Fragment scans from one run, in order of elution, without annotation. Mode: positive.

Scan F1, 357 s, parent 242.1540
(159.066,198)
(168.082,68)
(172.073,138)
(173.085,40)
(184.076,518)
(185.082,327)
(186.091,108)
(198.090,66)
(242.153,999)

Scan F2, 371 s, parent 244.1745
(130.066,48)
(158.061,47)
(159.071,528)
(160.074,249)
(172.078,487)
(173.083,139)
(184.077,23)
(186.091,35)
(242.154,46)
(244.174,999)

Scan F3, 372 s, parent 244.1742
(130.066,44)
(158.061,27)
(159.071,516)
(160.073,187)
(172.078,435)
(173.083,127)
(184.076,18)
(186.092,23)
(242.155,28)
(244.173,999)

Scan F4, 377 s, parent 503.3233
(159.066,26)
(244.170,999)
(245.173,160)
(260.164,726)
(261.166,123)
(262.167,27)

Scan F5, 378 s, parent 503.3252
(159.070,30)
(162.055,40)
(242.157,27)
(244.169,999)
(245.172,231)
(246.171,37)
(260.164,660)
(261.168,156)
(262.178,23)

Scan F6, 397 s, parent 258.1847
(158.058,41)
(159.067,200)
(160.075,54)
(172.075,80)
(173.082,62)
(175.063,316)
(184.073,43)
(188.070,59)
(256.169,84)
(258.185,999)

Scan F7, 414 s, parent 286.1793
(146.059,80)
(159.067,110)
(160.072,64)
(175.063,76)
(183.070,136)
(184.074,164)
(185.075,54)
(198.090,90)
(286.179,999)

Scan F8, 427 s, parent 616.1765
(498.150,66)
(555.158,77)
(557.162,442)
(558.166,201)
(559.173,72)
(614.182,94)
(616.175,999)

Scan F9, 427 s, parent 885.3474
(557.160,25)
(614.178,96)
(615.194,68)
(616.177,999)
(617.181,397)
(618.182,103)
(619.186,24)
(634.187,28)
(883.366,34)
(885.357,248)

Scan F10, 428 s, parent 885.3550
(557.164,35)
(558.170,31)
(614.181,64)
(615.182,22)
(616.177,999)
(617.180,400)
(618.180,88)
(885.352,233)

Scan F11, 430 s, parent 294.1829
(158.966,66)
(173.078,38)
(184.079,52)
(185.082,53)
(292.165,199)
(294.182,999)

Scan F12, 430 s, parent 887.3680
(557.164,52)
(558.165,34)
(614.180,62)
(615.190,23)
(616.177,999)
(617.180,417)
(618.183,115)
(634.190,21)
(885.356,117)
(887.369,137)

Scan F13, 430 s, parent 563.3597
(158.967,29)
(284.204,21)
(292.166,531)
(293.171,147)
(294.183,999)
(294.940,37)
(295.185,160)
(310.181,31)
(312.194,69)
(563.363,21)

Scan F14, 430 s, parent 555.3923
(270.185,143)
(271.190,23)
(272.200,338)
(273.204,113)
(274.199,20)
(284.201,999)
(285.204,154)
(286.173,26)

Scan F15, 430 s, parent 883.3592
(268.938,21)
(557.169,51)
(614.179,122)
(615.182,32)
(616.177,999)
(617.179,288)
(618.180,27)

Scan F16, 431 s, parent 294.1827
(158.963,65)
(172.080,86)
(210.090,45)
(292.166,155)
(294.182,999)

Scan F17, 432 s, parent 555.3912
(173.079,30)
(184.079,37)
(186.087,44)
(270.184,522)
(271.187,125)
(272.201,630)
(273.201,53)
(284.200,999)
(285.203,171)
(288.196,311)

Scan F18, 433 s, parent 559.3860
(270.185,374)
(271.188,89)
(272.200,999)
(273.203,214)
(285.206,36)
(288.195,901)
(289.198,199)
(290.202,27)
(292.163,45)
(294.180,27)

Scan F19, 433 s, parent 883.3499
(557.161,67)
(558.159,33)
(614.178,114)
(615.189,64)
(616.175,999)
(617.177,391)
(618.186,47)

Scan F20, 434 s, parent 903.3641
(557.159,57)
(614.176,70)
(616.176,999)
(617.179,543)
(618.183,122)
(901.367,87)
(903.367,470)

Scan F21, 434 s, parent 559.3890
(270.185,423)
(271.188,94)
(272.201,999)
(273.205,210)
(274.207,39)
(288.196,813)
(289.199,215)
(290.200,26)
(294.183,22)

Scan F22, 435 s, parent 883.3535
(557.168,44)
(614.181,120)
(616.177,999)
(617.176,288)
(618.178,52)

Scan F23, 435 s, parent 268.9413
(159.068,693)
(160.073,101)
(168.081,159)
(172.076,325)
(173.082,70)
(184.076,999)
(185.083,651)
(186.090,192)
(198.093,75)
(200.106,24)

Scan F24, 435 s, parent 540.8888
(270.186,384)
(271.188,101)
(272.202,999)
(273.205,157)

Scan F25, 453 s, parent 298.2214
(158.061,37)
(159.070,488)
(160.074,90)
(172.078,461)
(173.084,150)
(184.076,47)
(186.092,65)
(198.093,50)
(296.202,55)
(298.220,999)

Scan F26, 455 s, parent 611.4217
(160.070,28)
(172.076,44)
(216.102,35)
(296.203,75)
(297.206,30)
(298.217,999)
(299.221,226)
(314.213,877)
(315.215,276)
(336.929,26)

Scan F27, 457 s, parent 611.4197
(159.070,63)
(172.072,62)
(296.202,91)
(297.206,33)
(298.218,999)
(299.218,244)
(300.220,35)
(314.212,781)
(315.213,172)
(316.216,46)

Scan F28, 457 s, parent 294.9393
(158.061,49)
(159.069,999)
(160.076,82)
(172.076,646)
(173.084,96)
(184.076,94)
(185.084,74)
(186.091,112)
(198.091,73)
(212.107,36)

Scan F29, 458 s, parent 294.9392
(159.069,999)
(172.076,832)
(173.086,138)
(183.071,96)
(184.077,205)
(185.083,99)
(186.092,114)
(196.075,95)
(197.086,76)
(210.094,237)

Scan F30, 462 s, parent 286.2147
(159.068,130)
(172.074,90)
(173.082,62)
(175.061,200)
(184.075,75)
(185.082,42)
(186.088,38)
(188.068,38)
(284.199,215)
(286.215,999)

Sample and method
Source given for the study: Mus musculus
MS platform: maXis 4G
Material: microbial isolate extract
Title: Subset of metabolome from diseased human lung for protocol example
Accession: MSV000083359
